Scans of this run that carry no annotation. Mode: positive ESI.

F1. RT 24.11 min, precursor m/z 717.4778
MZ        abundance
-------------------
227.2006  3
309.2785  2
717.4773  100

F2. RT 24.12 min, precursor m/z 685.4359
MZ        abundance
-------------------
685.4359  100

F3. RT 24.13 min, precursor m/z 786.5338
MZ        abundance
-------------------
122.0967  19
124.0872  100
125.0904  5
327.0791  22
383.1422  5
551.3289  8
607.3918  14
608.3959  7
663.4545  12
664.4578  6

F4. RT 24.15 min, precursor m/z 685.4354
MZ        abundance
-------------------
685.4364  100

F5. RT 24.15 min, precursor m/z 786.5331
MZ        abundance
-------------------
122.0967  25
124.0872  100
125.0902  6
327.0784  21
383.1405  5
551.3287  6
607.3916  12
608.3939  5
663.4530  10
664.4579  5

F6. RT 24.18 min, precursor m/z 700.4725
MZ        abundance
-------------------
420.2157  4
634.4074  11
635.4153  3
698.4589  5
698.9561  5
700.4731  100

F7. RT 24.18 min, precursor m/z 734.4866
MZ        abundance
-------------------
74.0964   3
227.2013  3
700.4734  5
700.9764  5
734.4861  100

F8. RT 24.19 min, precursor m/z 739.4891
MZ        abundance
-------------------
74.0961   2
227.2009  3
265.9626  2
739.4892  100

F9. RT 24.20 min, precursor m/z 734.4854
MZ        abundance
-------------------
74.0964   2
227.2009  4
307.2641  3
309.2779  3
700.4718  4
700.9738  3
701.4777  2
731.9879  2
734.4863  100

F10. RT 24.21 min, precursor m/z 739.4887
MZ        abundance
-------------------
74.0964   1
227.2015  3
265.9625  1
309.2787  1
737.4969  2
739.4888  100

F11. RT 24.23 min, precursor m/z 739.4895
MZ        abundance
-------------------
227.2004  3
309.2797  1
739.4886  100

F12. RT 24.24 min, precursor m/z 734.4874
MZ        abundance
-------------------
227.2007  5
307.2635  2
309.2788  3
700.4730  1
734.4860  100

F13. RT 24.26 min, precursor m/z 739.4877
MZ        abundance
-------------------
227.2002  3
265.9620  1
309.2781  2
739.4886  100

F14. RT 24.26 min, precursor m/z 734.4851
MZ        abundance
-------------------
227.2010  6
307.2631  2
309.2790  3
626.4739  2
734.4866  100

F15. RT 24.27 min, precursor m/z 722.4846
MZ        abundance
-------------------
685.4346  8
690.4597  3
720.4706  6
720.9678  5
722.4855  100

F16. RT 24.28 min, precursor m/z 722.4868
MZ        abundance
-------------------
685.4353  6
720.4705  4
720.9675  4
722.4863  100

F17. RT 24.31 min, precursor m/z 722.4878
MZ        abundance
-------------------
685.4346  5
722.4872  100

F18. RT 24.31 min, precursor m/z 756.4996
MZ        abundance
-------------------
722.4890  7
722.9895  6
753.9982  4
756.4996  100

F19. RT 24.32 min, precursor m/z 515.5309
MZ        abundance
-------------------
135.0918  9
136.1000  9
137.1074  12
149.1075  9
150.1165  4
319.3111  12
333.3265  11
515.5303  100

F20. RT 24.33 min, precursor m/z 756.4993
MZ        abundance
-------------------
307.2648  3
722.4850  4
722.9899  3
754.0025  2
756.4998  100

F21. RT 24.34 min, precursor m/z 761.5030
MZ        abundance
-------------------
227.1991  5
309.2803  4
761.5020  100

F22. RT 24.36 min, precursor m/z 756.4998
MZ        abundance
-------------------
227.2003  2
307.2635  3
756.5000  100

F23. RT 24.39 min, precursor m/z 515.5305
MZ        abundance
-------------------
135.0921  9
136.0992  10
137.1071  7
149.1075  6
163.1228  7
319.3105  14
320.3147  4
333.3261  14
345.3263  8
515.5305  100

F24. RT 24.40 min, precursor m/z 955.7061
MZ        abundance
-------------------
955.7048  100

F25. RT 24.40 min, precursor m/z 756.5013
MZ        abundance
-------------------
309.2794  5
756.5005  100

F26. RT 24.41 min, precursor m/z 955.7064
MZ        abundance
-------------------
955.7057  100

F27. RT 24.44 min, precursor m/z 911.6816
MZ        abundance
-------------------
911.6810  100

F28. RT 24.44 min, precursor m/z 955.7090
MZ        abundance
-------------------
955.7061  100

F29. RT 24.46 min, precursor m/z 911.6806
MZ        abundance
-------------------
911.6808  100

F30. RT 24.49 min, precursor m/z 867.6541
MZ        abundance
-------------------
867.6541  100

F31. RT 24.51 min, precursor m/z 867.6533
MZ        abundance
-------------------
867.6541  100

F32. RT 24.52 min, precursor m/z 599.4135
MZ        abundance
-------------------
599.4135  100

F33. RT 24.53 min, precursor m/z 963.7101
MZ        abundance
-------------------
963.7114  100

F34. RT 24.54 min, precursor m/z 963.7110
MZ        abundance
-------------------
963.7099  100

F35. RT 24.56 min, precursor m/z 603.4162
MZ        abundance
-------------------
226.9518  4
603.4153  100

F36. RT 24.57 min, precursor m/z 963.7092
MZ        abundance
-------------------
963.7101  100

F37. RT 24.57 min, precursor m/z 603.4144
MZ        abundance
-------------------
265.9644  5
600.9175  6
603.4152  100

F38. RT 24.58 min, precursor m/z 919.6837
MZ        abundance
-------------------
919.6846  100

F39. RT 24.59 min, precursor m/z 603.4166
MZ        abundance
-------------------
226.9519  2
265.9627  2
603.4157  100

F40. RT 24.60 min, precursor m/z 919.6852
MZ        abundance
-------------------
919.6852  100

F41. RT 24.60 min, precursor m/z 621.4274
MZ        abundance
-------------------
619.4390  4
619.5107  9
621.4268  100

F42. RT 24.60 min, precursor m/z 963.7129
MZ        abundance
-------------------
963.7111  100

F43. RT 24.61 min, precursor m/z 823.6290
MZ        abundance
-------------------
265.9635  7
821.6995  7
823.6278  100

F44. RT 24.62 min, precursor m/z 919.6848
MZ        abundance
-------------------
919.6848  100

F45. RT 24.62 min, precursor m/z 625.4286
MZ        abundance
-------------------
622.9329  2
625.4286  100

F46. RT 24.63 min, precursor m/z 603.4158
MZ        abundance
-------------------
265.9636  2
603.4153  100

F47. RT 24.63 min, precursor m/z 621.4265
MZ        abundance
-------------------
309.2825  1
619.4418  2
619.5101  11
621.4263  100

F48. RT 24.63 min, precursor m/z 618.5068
MZ        abundance
-------------------
618.5075  100

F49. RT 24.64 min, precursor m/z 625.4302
MZ        abundance
-------------------
622.9310  1
623.4326  1
625.4301  100

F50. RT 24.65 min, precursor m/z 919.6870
MZ        abundance
-------------------
265.9621  1
919.6862  100

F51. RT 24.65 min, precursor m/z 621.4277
MZ        abundance
-------------------
309.2791  2
619.4386  3
619.5113  11
621.4279  100

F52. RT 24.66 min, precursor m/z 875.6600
MZ        abundance
-------------------
875.6604  100

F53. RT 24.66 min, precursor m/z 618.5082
MZ        abundance
-------------------
618.5079  100

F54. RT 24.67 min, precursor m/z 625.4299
MZ        abundance
-------------------
622.9317  1
625.4294  100

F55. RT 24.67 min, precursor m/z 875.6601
MZ        abundance
-------------------
875.6585  100

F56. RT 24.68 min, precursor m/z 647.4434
MZ        abundance
-------------------
612.4197  2
644.9442  2
647.4424  100

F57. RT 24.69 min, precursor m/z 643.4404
MZ        abundance
-------------------
265.9637  2
309.2788  3
612.4246  2
641.4916  3
643.4404  100

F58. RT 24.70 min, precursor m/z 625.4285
MZ        abundance
-------------------
625.4291  100

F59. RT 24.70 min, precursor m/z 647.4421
MZ        abundance
-------------------
307.2642  1
309.2785  1
612.4214  1
644.9458  1
647.4421  100

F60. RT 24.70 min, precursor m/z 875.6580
MZ        abundance
-------------------
875.6581  100

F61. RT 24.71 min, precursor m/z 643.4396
MZ        abundance
-------------------
255.2323  1
307.2646  3
309.2800  4
612.4202  1
643.4395  100

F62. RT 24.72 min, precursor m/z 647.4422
MZ        abundance
-------------------
307.2639  1
309.2792  1
644.9442  1
647.4421  100

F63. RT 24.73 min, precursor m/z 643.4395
MZ        abundance
-------------------
255.2321  1
307.2634  4
309.2792  6
310.2842  1
643.4395  100

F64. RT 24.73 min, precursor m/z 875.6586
MZ        abundance
-------------------
875.6587  100

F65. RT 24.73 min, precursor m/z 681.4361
MZ        abundance
-------------------
647.4421  100
647.9431  68
648.4449  34
648.9462  9

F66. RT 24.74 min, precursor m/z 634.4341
MZ        abundance
-------------------
226.9525  3
634.4337  100

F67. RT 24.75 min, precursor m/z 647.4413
MZ        abundance
-------------------
307.2639  1
309.2790  1
644.9444  1
647.4420  100

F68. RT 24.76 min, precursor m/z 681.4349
MZ        abundance
-------------------
647.4416  100
647.9435  75
648.4449  32
648.9465  9
649.4482  2

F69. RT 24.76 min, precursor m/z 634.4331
MZ        abundance
-------------------
226.9514  2
632.4376  3
634.4335  100

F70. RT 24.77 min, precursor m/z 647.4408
MZ        abundance
-------------------
307.2630  1
309.2790  1
644.9452  1
647.4415  100

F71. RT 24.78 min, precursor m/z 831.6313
MZ        abundance
-------------------
831.6310  100

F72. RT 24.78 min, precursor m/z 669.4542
MZ        abundance
-------------------
307.2639  1
309.2802  1
634.4343  2
634.9383  2
635.4392  1
666.9557  1
669.4557  100

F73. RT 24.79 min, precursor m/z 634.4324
MZ        abundance
-------------------
226.9513  4
632.4366  4
634.4340  100

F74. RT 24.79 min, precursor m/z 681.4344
MZ        abundance
-------------------
647.4413  100
647.9432  74
648.4453  34
648.9476  9
678.9617  4
679.4630  4

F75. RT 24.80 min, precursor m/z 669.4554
MZ        abundance
-------------------
307.2629  1
309.2791  1
634.4371  1
666.9565  1
669.4550  100

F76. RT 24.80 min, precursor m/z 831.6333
MZ        abundance
-------------------
831.6314  100

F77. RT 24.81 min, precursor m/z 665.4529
MZ        abundance
-------------------
69.0694   1
255.2318  2
307.2626  7
309.2799  10
310.2831  2
634.4332  2
663.4654  2
665.4519  100

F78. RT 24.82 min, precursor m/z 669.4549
MZ        abundance
-------------------
307.2639  1
309.2792  2
666.9590  1
669.4547  100

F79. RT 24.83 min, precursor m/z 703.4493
MZ        abundance
-------------------
420.2166  3
634.4088  6
635.4123  2
647.9448  3
669.4555  100
669.9575  75
670.4591  32
670.9597  10

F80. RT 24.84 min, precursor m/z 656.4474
MZ        abundance
-------------------
654.4524  7
656.4473  100

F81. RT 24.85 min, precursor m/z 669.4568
MZ        abundance
-------------------
307.2643  1
309.2798  2
310.2836  1
666.9578  1
669.4559  100

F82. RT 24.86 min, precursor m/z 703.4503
MZ        abundance
-------------------
420.2144  3
634.4081  6
635.4105  2
669.4555  100
669.9572  82
670.4590  35
670.9608  11
671.4600  2

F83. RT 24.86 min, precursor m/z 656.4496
MZ        abundance
-------------------
654.4481  5
656.4479  100

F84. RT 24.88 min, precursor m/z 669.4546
MZ        abundance
-------------------
307.2634  2
309.2795  2
310.2830  1
666.9596  1
669.4561  100

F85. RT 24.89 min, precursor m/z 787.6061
MZ        abundance
-------------------
669.4567  9
669.9581  5
787.6061  100

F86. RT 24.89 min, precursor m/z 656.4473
MZ        abundance
-------------------
654.4496  6
656.4478  100

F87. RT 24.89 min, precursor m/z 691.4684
MZ        abundance
-------------------
307.2635  1
309.2782  1
656.4466  3
656.9518  1
657.4498  1
691.4690  100

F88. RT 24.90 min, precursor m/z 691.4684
MZ        abundance
-------------------
307.2645  2
309.2806  2
310.2816  1
656.4461  2
656.9480  1
657.4509  1
688.9711  1
691.4681  100

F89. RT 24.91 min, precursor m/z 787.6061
MZ        abundance
-------------------
669.4557  3
669.9559  2
787.6055  100

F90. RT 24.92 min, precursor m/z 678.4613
MZ        abundance
-------------------
647.4424  7
647.9454  6
676.4619  15
678.4598  100

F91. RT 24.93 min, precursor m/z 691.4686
MZ        abundance
-------------------
307.2637  2
309.2791  2
691.4681  100

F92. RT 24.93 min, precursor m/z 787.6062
MZ        abundance
-------------------
787.6065  100

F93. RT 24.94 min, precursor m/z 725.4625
MZ        abundance
-------------------
669.4553  3
669.9583  3
691.4675  100
691.9697  81
692.4710  37
692.9723  11
723.4923  3

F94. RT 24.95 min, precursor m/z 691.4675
MZ        abundance
-------------------
307.2634  2
308.2667  1
309.2794  3
310.2832  1
688.9718  1
691.4681  100

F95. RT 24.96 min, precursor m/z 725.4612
MZ        abundance
-------------------
691.4680  100
691.9697  81
692.4706  32
692.9725  13
693.4742  3
723.4953  2

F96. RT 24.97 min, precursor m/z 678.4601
MZ        abundance
-------------------
283.2625  1
676.4615  5
678.4611  100

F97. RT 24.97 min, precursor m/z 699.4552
MZ        abundance
-------------------
420.2157  6
634.4077  11
669.4568  6
699.4553  100

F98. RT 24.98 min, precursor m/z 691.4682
MZ        abundance
-------------------
307.2635  2
308.2675  1
309.2794  3
310.2829  1
688.9720  1
691.4675  100

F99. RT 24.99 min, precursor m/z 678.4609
MZ        abundance
-------------------
283.2633  2
676.4607  5
678.4595  100

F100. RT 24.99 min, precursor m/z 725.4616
MZ        abundance
-------------------
691.4683  100
691.9699  78
692.4716  30
692.9730  11
693.4751  3
723.4941  2

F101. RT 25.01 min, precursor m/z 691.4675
MZ        abundance
-------------------
307.2638  2
308.2673  1
309.2791  3
310.2824  1
688.9709  1
691.4681  100

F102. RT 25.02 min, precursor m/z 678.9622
MZ        abundance
-------------------
676.4568  2
676.9638  3
677.4532  8
678.9619  100

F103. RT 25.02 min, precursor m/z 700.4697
MZ        abundance
-------------------
420.2162  8
634.4083  13
635.4098  4
669.4554  7
669.9578  4
698.4758  24
700.4722  100

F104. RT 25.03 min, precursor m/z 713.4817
MZ        abundance
-------------------
307.2647  2
309.2799  3
678.4613  3
678.9627  2
679.4642  1
713.4817  100

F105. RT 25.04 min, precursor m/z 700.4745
MZ        abundance
-------------------
420.2133  4
634.4091  11
635.4136  3
669.4558  4
669.9586  5
698.4755  19
700.4716  100

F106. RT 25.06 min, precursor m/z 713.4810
MZ        abundance
-------------------
95.0855   1
307.2632  2
309.2790  3
310.2828  1
713.4811  100

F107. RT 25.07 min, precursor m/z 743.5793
MZ        abundance
-------------------
691.4695  6
691.9708  4
709.4773  4
713.4799  33
713.9845  10
743.5790  100

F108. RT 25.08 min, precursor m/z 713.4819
MZ        abundance
-------------------
307.2642  2
308.2668  1
309.2794  3
310.2837  1
713.4814  100

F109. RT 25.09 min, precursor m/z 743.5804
MZ        abundance
-------------------
709.4756  6
709.9791  4
710.4817  3
713.4818  53
713.9833  16
743.5803  100

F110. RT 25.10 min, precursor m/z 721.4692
MZ        abundance
-------------------
691.4662  6
721.4695  100

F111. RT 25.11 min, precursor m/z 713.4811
MZ        abundance
-------------------
307.2641  2
308.2669  1
309.2794  3
310.2827  1
710.9858  1
713.4813  100

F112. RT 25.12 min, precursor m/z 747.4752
MZ        abundance
-------------------
713.4816  100
713.9830  84
714.4847  34
714.9858  12
715.4865  2
745.5859  3

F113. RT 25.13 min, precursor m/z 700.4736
MZ        abundance
-------------------
283.2626  2
420.2155  3
634.4079  6
698.4761  2
700.4730  100

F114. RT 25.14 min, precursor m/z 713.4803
MZ        abundance
-------------------
307.2636  2
308.2673  1
309.2786  3
310.2824  1
710.9849  1
713.4816  100

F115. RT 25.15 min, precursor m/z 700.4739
MZ        abundance
-------------------
283.2629  2
307.2627  2
420.2159  3
634.4083  5
635.4080  2
698.4742  2
700.4731  100

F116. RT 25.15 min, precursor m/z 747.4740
MZ        abundance
-------------------
713.4809  100
713.9825  77
714.4838  34
714.9846  12
715.4883  3

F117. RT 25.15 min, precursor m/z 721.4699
MZ        abundance
-------------------
691.4682  8
721.4688  100

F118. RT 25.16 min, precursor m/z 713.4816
MZ        abundance
-------------------
307.2639  2
309.2796  3
310.2823  1
710.9844  1
711.4898  1
713.4811  100

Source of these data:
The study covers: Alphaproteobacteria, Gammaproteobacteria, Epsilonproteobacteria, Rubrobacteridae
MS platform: maXis
Study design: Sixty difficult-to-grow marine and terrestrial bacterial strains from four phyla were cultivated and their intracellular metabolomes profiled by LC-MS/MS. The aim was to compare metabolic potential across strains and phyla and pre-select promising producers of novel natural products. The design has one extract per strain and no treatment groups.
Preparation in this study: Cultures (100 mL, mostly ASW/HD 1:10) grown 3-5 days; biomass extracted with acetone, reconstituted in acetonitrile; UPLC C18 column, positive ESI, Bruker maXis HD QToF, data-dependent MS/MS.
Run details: material: bacterial cells; extract: acetone extract of biomass; method: C18 reversed phase, positive ESI, maXis QToF
Project: A metabolomics toolbox to assess and compare the metabolic potential of unexplored recalcitrant bacteria
